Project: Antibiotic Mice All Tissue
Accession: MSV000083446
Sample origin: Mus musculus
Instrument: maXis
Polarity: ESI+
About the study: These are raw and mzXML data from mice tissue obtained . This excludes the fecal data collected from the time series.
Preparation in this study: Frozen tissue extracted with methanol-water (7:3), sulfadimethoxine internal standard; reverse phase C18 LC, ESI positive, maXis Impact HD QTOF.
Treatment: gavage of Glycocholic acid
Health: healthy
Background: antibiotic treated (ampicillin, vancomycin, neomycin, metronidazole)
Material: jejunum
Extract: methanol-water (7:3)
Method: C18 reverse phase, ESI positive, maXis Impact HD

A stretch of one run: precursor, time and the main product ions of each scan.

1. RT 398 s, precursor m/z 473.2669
mz;int
98.975;0.048
129.090;0.087
151.114;0.084
173.070;0.072
175.115;0.050
187.141;0.076
195.002;0.081
197.125;0.065
213.119;0.053
229.976;0.057
269.237;0.065
313.270;0.225
371.289;0.049
415.207;0.120
433.229;1.000

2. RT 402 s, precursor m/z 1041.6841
mz;int
104.106;0.182
184.072;0.202
185.077;0.014
478.327;0.031
496.197;0.012
496.342;0.881
497.286;0.029
497.342;0.244
498.328;0.029
510.358;0.011
511.382;0.017
518.311;0.015
528.345;0.043
544.350;0.017
546.205;0.017
546.355;1.000
547.364;0.273
548.356;0.060
560.370;0.036
599.402;0.014
599.441;0.033
600.440;0.016
649.451;0.044
1041.696;0.256

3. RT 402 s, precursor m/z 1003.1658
mz;int
104.106;0.169
105.109;0.019
459.255;0.016
478.343;0.022
496.223;0.020
496.340;1.000
497.241;0.015
497.341;0.245
498.350;0.059
510.348;0.033
518.322;0.449
519.324;0.140
520.335;0.019
522.352;0.022
599.431;0.029
991.425;0.019
991.579;0.044
991.675;0.654
992.246;0.016
992.406;0.015
992.677;0.287
993.562;0.019
993.689;0.097
994.677;0.035
995.680;0.022
998.671;0.015

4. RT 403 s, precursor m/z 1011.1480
mz;int
104.106;0.030
339.292;0.011
480.306;0.183
481.311;0.045
496.340;1.000
497.340;0.203
498.348;0.031
518.321;0.129
519.327;0.029
522.356;0.036
523.348;0.013
534.362;0.017
544.342;0.011

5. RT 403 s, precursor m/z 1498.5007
mz;int
480.297;0.069
481.312;0.040
496.341;1.000
497.345;0.294
498.340;0.161
499.334;0.038
502.294;0.034
522.323;0.064
522.361;0.050
546.332;0.033
965.617;0.034
975.642;0.091
976.645;0.039
977.638;0.072
978.641;0.034
991.670;0.473
992.663;0.257
993.668;0.062
994.620;0.039
994.709;0.044
997.620;0.050
1013.630;0.034
1015.668;0.082
1017.550;0.034
1017.700;0.204
1018.693;0.153
1019.702;0.033
1260.308;0.035

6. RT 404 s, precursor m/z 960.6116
mz;int
216.062;0.019
308.294;0.017
339.288;0.303
340.291;0.065
419.254;0.036
462.297;0.174
463.300;0.047
480.307;1.000
481.311;0.251
482.315;0.042

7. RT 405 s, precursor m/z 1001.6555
mz;int
104.106;0.018
184.072;0.565
185.075;0.032
339.285;0.015
480.307;0.025
481.308;0.012
496.339;0.034
504.344;0.017
518.323;0.082
519.326;0.021
520.339;0.039
521.344;0.014
522.257;0.011
522.354;1.000
523.357;0.277
524.361;0.057

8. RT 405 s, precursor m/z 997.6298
mz;int
104.108;0.045
105.108;0.014
184.073;1.000
185.075;0.018
258.114;0.012
339.291;0.062
340.293;0.013
459.249;0.026
462.304;0.022
463.297;0.013
478.328;0.017
479.328;0.013
480.305;0.105
481.308;0.036
496.340;0.175
497.342;0.213
498.344;0.097
499.351;0.029
504.343;0.022
518.321;0.235
519.326;0.055
520.275;0.011
520.339;0.083
521.335;0.021
522.355;1.000
523.360;0.115
524.359;0.012
544.342;0.015
993.674;0.030
994.699;0.020

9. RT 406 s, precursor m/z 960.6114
mz;int
184.073;0.071
216.061;0.029
308.290;0.013
339.288;0.359
340.292;0.077
341.298;0.016
419.252;0.028
462.298;0.191
463.302;0.047
480.308;1.000
481.311;0.257
482.314;0.055
496.343;0.014
522.352;0.078
523.358;0.024

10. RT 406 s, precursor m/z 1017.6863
mz;int
104.107;0.094
184.074;0.749
185.081;0.032
266.282;0.020
313.276;0.016
339.307;0.018
340.292;0.018
420.293;0.015
421.288;0.016
438.257;0.027
438.299;0.237
439.302;0.099
459.256;0.017
478.321;0.017
480.311;0.040
481.311;0.025
496.339;1.000
497.345;0.207
498.347;0.038
502.289;0.024
510.360;0.022
518.262;0.017
518.323;0.058
519.319;0.027
520.339;0.078
521.337;0.016
522.254;0.017
522.356;0.766
523.356;0.223
524.363;0.049
534.356;0.021
540.374;0.080
625.456;0.034
626.466;0.017
1015.673;0.028
1017.686;0.285

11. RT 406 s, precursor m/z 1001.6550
mz;int
104.108;0.025
184.073;0.908
185.075;0.020
186.075;0.015
339.285;0.027
340.297;0.013
438.290;0.029
439.304;0.011
459.244;0.024
463.302;0.010
480.309;0.059
481.318;0.039
496.334;0.058
497.337;0.025
504.344;0.020
505.346;0.013
518.236;0.011
518.321;0.187
519.324;0.075
520.289;0.013
520.335;0.092
521.337;0.024
522.354;1.000
523.359;0.254
524.351;0.035
525.351;0.013
544.335;0.017

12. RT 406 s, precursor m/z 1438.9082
mz;int
104.105;0.033
339.296;0.073
438.299;0.173
439.299;0.081
440.294;0.033
462.302;0.030
463.287;0.035
480.238;0.039
480.310;1.000
481.309;0.402
482.308;0.060
496.231;0.034
496.340;0.642
497.343;0.133
498.378;0.029
518.300;0.058
519.322;0.040
520.341;0.062
522.354;0.437
523.365;0.135
524.359;0.040
541.392;0.037
955.549;0.030
956.631;0.029
959.613;0.175
960.609;0.095
962.606;0.031
963.646;0.030

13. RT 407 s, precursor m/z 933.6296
mz;int
104.108;0.084
184.040;0.011
184.073;0.134
438.296;0.025
478.327;0.038
496.338;1.000
497.239;0.010
497.345;0.290
498.339;0.035

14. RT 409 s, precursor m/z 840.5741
mz;int
104.110;0.267
148.110;0.054
184.071;0.254
313.256;0.047
315.104;0.048
485.270;0.372
487.277;0.066
504.346;0.060
522.360;0.292
523.358;0.082
544.263;0.047
544.341;1.000
545.343;0.216
546.343;0.056

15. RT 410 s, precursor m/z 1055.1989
mz;int
104.105;0.050
184.082;0.019
483.389;0.010
504.350;0.011
518.318;0.026
522.357;1.000
523.360;0.447
524.359;0.102
544.272;0.028
544.338;0.206
545.343;0.058
625.482;0.023
626.444;0.019
1040.650;0.011
1043.601;0.025
1043.707;0.365
1044.707;0.229
1045.717;0.108
1046.718;0.032

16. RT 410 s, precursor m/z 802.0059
mz;int
104.107;1.000
177.152;0.025
184.073;0.050
299.141;0.026
433.170;0.029
485.252;0.027
504.338;0.049
522.354;0.101
523.355;0.043
524.357;0.027
541.332;0.058
544.334;0.295
545.348;0.050
546.348;0.024
586.276;0.025
801.994;0.065

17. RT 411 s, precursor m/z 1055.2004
mz;int
104.107;0.045
480.308;0.011
485.264;0.011
496.348;0.014
504.347;0.018
518.322;0.015
522.356;1.000
523.264;0.024
523.358;0.352
524.372;0.053
526.585;0.012
544.275;0.018
544.336;0.133
545.296;0.013
545.337;0.057
546.349;0.014
625.456;0.016
627.445;0.013
1043.573;0.012
1043.700;0.249
1044.714;0.134
1045.713;0.056
1046.710;0.012

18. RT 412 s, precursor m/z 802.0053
mz;int
104.106;1.000
105.109;0.159
157.143;0.038
184.070;0.110
186.075;0.087
195.138;0.049
341.214;0.041
362.067;0.039
449.222;0.053
480.305;0.041
481.316;0.038
485.270;0.075
504.352;0.049
522.355;0.093
523.365;0.090
524.369;0.051
541.344;0.062
544.340;0.624
544.592;0.061
545.355;0.122
592.204;0.049
631.367;0.041
708.435;0.039
743.417;0.038
802.004;0.099

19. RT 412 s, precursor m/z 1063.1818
mz;int
104.105;0.173
355.286;0.023
356.276;0.023
462.303;0.029
480.321;0.027
482.327;0.024
482.360;0.085
485.277;0.037
496.313;0.024
522.351;0.297
523.359;0.121
524.362;0.048
536.367;0.026
544.199;0.027
544.270;0.081
544.337;1.000
545.252;0.024
545.344;0.171
546.350;0.045
547.352;0.032
572.375;0.035
625.453;0.023
1043.674;0.024
1063.179;0.056

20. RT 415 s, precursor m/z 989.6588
mz;int
104.107;0.104
184.072;0.118
185.072;0.017
365.308;0.013
468.306;0.015
480.341;0.073
481.341;0.028
482.360;0.013
490.291;0.010
496.335;0.072
497.339;0.022
502.338;0.012
504.336;0.021
505.347;0.011
506.337;0.011
510.353;0.028
510.415;0.013
511.297;0.014
518.312;0.041
520.335;0.034
521.338;0.020
522.257;0.035
522.354;1.000
523.234;0.011
523.358;0.319
524.364;0.060
529.269;0.013
544.336;0.025
553.382;0.013

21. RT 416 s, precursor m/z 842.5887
mz;int
104.108;0.369
105.106;0.021
184.065;0.054
229.117;0.023
260.121;0.022
270.227;0.025
283.222;0.025
334.034;0.022
339.296;0.062
459.246;0.140
460.255;0.051
481.335;0.025
484.273;0.023
485.268;0.335
486.268;0.062
487.260;0.026
510.360;0.028
518.265;0.033
518.327;0.137
519.327;0.085
520.255;0.026
522.347;0.044
542.317;0.023
544.341;1.000
545.347;0.261
546.345;0.072
698.289;0.023

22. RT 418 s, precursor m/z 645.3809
mz;int
92.051;0.026
95.070;0.014
106.065;0.053
121.100;0.015
122.060;0.050
134.059;0.062
140.072;0.089
152.071;0.195
170.080;0.071
188.092;0.543
189.097;0.084
206.102;0.109
207.110;0.028
220.037;0.123
221.038;0.033
252.270;0.021
276.064;0.041
282.225;0.018
282.279;0.386
283.284;0.090
284.281;0.015
294.074;0.083
300.290;0.038
341.304;1.000
342.093;0.017
342.307;0.287
343.303;0.033
344.255;0.042
542.323;0.113
543.319;0.046
560.339;0.195
561.338;0.054
562.343;0.014
573.346;0.014
590.344;0.020
608.355;0.022

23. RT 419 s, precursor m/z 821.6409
mz;int
104.107;0.183
105.113;0.054
111.059;0.028
123.047;0.034
138.051;0.033
184.072;0.515
185.073;0.046
185.092;0.037
216.099;0.036
229.190;0.028
239.238;0.040
258.112;0.073
282.219;0.028
282.279;0.124
312.185;0.027
337.244;0.031
339.274;0.044
341.248;0.034
341.303;0.118
342.306;0.063
385.347;0.043
408.226;0.028
459.251;0.029
473.254;0.037
485.197;0.027
498.232;0.040
504.349;0.057
520.338;0.027
522.354;1.000
523.358;0.208
524.340;0.044

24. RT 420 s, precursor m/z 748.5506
mz;int
85.103;0.022
104.111;0.038
169.030;0.040
184.076;0.123
185.078;0.043
187.036;0.045
204.099;0.020
211.208;0.018
217.087;0.020
229.153;0.018
237.193;0.021
252.266;0.025
264.233;0.018
264.272;0.059
266.156;0.027
282.222;0.038
282.280;1.000
283.282;0.273
284.286;0.045
300.291;0.104
301.295;0.025
337.289;0.023
368.244;0.020
429.315;0.018
555.252;0.018
720.374;0.019

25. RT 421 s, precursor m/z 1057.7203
mz;int
104.108;0.151
105.107;0.014
184.073;0.136
258.111;0.011
492.342;0.016
493.353;0.011
508.374;0.082
509.384;0.027
510.259;0.015
510.356;0.950
511.361;0.247
512.367;0.057
524.372;0.023
530.354;0.012
532.335;0.074
533.340;0.014
544.330;0.016
548.372;1.000
549.375;0.323
550.373;0.057
551.370;0.013
562.386;0.015
570.357;0.014
613.461;0.035
614.456;0.011
651.469;0.031
652.480;0.018
1055.745;0.017
1057.723;0.427

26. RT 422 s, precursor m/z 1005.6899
mz;int
104.108;0.227
184.073;0.135
351.253;0.013
431.226;0.014
435.142;0.013
478.338;0.031
492.352;0.031
494.329;0.024
495.229;0.014
496.264;0.037
496.341;0.569
497.348;0.144
508.374;0.055
509.399;0.013
510.271;0.032
510.355;1.000
511.049;0.017
511.291;0.016
511.359;0.344
512.358;0.045
513.360;0.015
518.320;0.012
521.355;0.015
522.362;0.028
524.378;0.020
532.337;0.048
533.342;0.014
548.375;0.031
549.368;0.023
570.353;0.014
599.431;0.021
600.447;0.013
613.476;0.027
683.301;0.013
1003.683;0.013
1005.691;0.198

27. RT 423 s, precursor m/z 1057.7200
mz;int
86.087;0.046
104.079;0.039
104.105;0.200
105.103;0.033
117.087;0.038
184.074;0.234
258.101;0.033
285.136;0.038
496.341;0.048
508.384;0.084
509.374;0.046
510.354;0.908
511.353;0.247
532.339;0.135
533.338;0.084
544.333;0.041
548.311;0.047
548.373;1.000
549.377;0.438
550.386;0.040
562.386;0.050
570.355;0.098
622.042;0.054
651.463;0.046
758.580;0.083
759.565;0.075
760.574;0.049
1057.719;0.269

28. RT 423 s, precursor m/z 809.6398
mz;int
104.106;0.120
138.099;0.011
169.022;0.012
184.073;0.899
185.077;0.070
186.078;0.012
258.109;0.010
282.277;0.037
283.286;0.018
284.277;0.014
327.297;0.014
341.302;0.013
398.224;0.012
473.265;0.015
492.341;0.075
493.354;0.014
508.372;0.050
509.379;0.014
510.356;1.000
511.360;0.279
512.362;0.060
513.376;0.014
518.323;0.017
532.325;0.018
806.575;0.013

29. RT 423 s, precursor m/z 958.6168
mz;int
104.108;0.124
147.033;0.023
169.033;0.016
184.071;0.099
201.125;0.015
229.145;0.015
235.125;0.015
258.105;0.015
261.159;0.015
279.134;0.016
279.230;0.021
297.238;0.021
327.303;0.014
337.265;0.020
338.205;0.014
364.204;0.024
415.202;0.014
496.353;0.025
506.377;0.022
507.351;0.018
508.384;0.081
509.386;0.018
510.245;0.020
510.355;1.000
510.424;0.018
511.254;0.023
511.357;0.321
512.366;0.027
512.410;0.017
518.324;0.017
519.321;0.017
522.356;0.029
532.348;0.033
548.379;0.017
613.474;0.014
662.285;0.018

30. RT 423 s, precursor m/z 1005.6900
mz;int
104.107;0.254
184.072;0.338
185.069;0.060
217.119;0.072
269.122;0.064
299.174;0.069
341.288;0.070
401.217;0.072
483.267;0.059
496.236;0.066
496.338;0.731
497.342;0.236
510.308;0.109
510.355;1.000
511.240;0.066
511.341;0.128
511.368;0.171
512.360;0.124
515.598;0.059
522.377;0.082
524.360;0.095
532.336;0.205
544.338;0.098
548.368;0.104
557.541;0.066
570.352;0.140
582.403;0.056
595.343;0.054
703.562;0.126
869.171;0.059
1005.677;0.279

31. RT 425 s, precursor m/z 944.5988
mz;int
104.106;0.205
105.111;0.061
165.133;0.058
169.033;0.065
184.078;0.271
186.087;0.066
282.288;0.081
298.313;0.074
300.278;0.079
306.269;0.066
321.238;0.060
327.290;0.118
337.269;0.251
342.206;0.063
433.284;0.054
479.331;0.068
493.237;0.073
494.334;0.058
496.342;1.000
497.345;0.323
498.326;0.053
510.336;0.078
570.349;0.097
860.096;0.064

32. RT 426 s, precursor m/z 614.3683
mz;int
86.052;0.028
95.086;0.026
122.060;0.096
123.063;0.046
124.017;0.042
140.071;0.202
145.124;0.025
147.113;0.023
155.012;0.044
155.181;0.025
158.082;0.456
176.091;0.296
195.144;0.025
202.040;0.021
220.037;0.124
229.146;0.026
256.044;0.026
276.061;0.032
282.276;0.029
283.291;0.024
285.283;0.021
294.071;0.071
295.087;0.028
300.196;0.022
317.201;0.027
318.208;0.039
319.222;0.033
341.176;0.021
341.305;1.000
342.308;0.246
365.317;0.023
542.339;0.047
546.297;0.021
560.283;0.036
560.332;0.157
561.353;0.036

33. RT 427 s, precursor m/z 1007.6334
mz;int
184.075;0.015
216.062;0.014
341.305;1.000
342.309;0.234
343.310;0.028
421.274;0.036
464.316;0.044
465.319;0.012
482.324;0.381
483.332;0.073
484.329;0.023
496.340;0.027
508.316;0.012
509.302;0.011
518.315;0.013
522.358;0.014
524.370;0.011
526.315;0.053
548.378;0.017

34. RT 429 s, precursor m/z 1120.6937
mz;int
88.040;0.014
104.108;0.013
106.050;0.075
107.055;0.015
163.077;0.013
165.088;0.012
198.115;0.011
219.109;0.011
260.050;0.029
311.230;0.012
331.275;0.012
341.305;0.254
342.310;0.089
343.313;0.014
421.269;0.127
422.276;0.031
475.138;0.011
508.226;0.022
508.306;0.203
509.220;0.011
509.308;0.081
522.364;0.020
526.316;1.000
527.315;0.261
528.315;0.060
536.366;0.028
614.369;0.012
703.587;0.012

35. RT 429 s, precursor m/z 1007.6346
mz;int
184.072;0.074
207.996;0.046
229.158;0.046
243.178;0.058
260.059;0.073
263.242;0.066
337.283;0.057
341.306;0.827
342.314;0.132
351.216;0.052
421.274;0.086
421.312;0.048
464.321;0.108
480.307;0.074
481.336;0.075
482.266;0.058
482.330;1.000
483.333;0.437
484.337;0.056
496.334;0.132
497.336;0.069
503.312;0.046
508.311;0.097
518.319;0.191
522.368;0.055
523.343;0.052
524.362;0.053
526.305;0.173
536.387;0.046
544.333;0.140
548.301;0.198
548.392;0.078
558.370;0.078
723.792;0.055
785.412;0.056
881.494;0.047

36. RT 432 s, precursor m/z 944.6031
mz;int
95.082;0.015
142.029;0.016
155.021;0.012
170.029;0.013
180.037;0.014
184.074;0.011
198.047;0.015
209.051;0.011
216.064;0.036
266.251;0.011
310.315;0.051
337.221;0.012
337.277;0.014
339.300;0.013
341.268;0.028
341.305;0.763
342.267;0.020
342.306;0.141
365.297;0.011
421.275;0.053
422.283;0.019
462.249;0.011
464.246;0.021
464.311;0.184
465.320;0.076
466.310;0.011
482.325;1.000
483.329;0.272
484.287;0.011
484.333;0.020
496.334;0.015
525.359;0.011
942.027;0.012

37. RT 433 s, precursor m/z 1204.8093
mz;int
341.303;0.020
464.316;0.033
482.325;1.000
483.328;0.271
484.331;0.053
963.644;0.325
964.645;0.174
965.649;0.051
966.654;0.016

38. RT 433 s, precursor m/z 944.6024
mz;int
125.017;0.013
155.008;0.017
216.063;0.047
268.283;0.018
310.312;0.062
315.162;0.013
341.304;0.659
342.308;0.128
343.312;0.027
344.293;0.016
421.271;0.065
464.197;0.016
464.312;0.193
465.308;0.054
466.304;0.022
482.324;1.000
483.328;0.229
484.330;0.044
562.263;0.013

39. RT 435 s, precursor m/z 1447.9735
mz;int
341.304;0.022
464.315;0.036
465.318;0.020
482.326;1.000
483.328;0.254
484.331;0.060
504.309;0.011
524.375;0.020
963.647;0.169
964.654;0.109
965.661;0.035
966.663;0.011

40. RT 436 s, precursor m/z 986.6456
mz;int
88.040;0.014
129.064;0.011
184.075;1.000
185.077;0.056
258.103;0.012
362.277;0.011
461.260;0.012
464.299;0.017
482.334;0.013
504.310;0.225
505.310;0.064
506.321;0.022
506.370;0.022
508.351;0.015
520.348;0.015
522.288;0.012
522.362;0.017
524.372;0.755
525.376;0.251
526.314;0.020
526.377;0.040
546.352;0.040
547.367;0.021
810.608;0.013
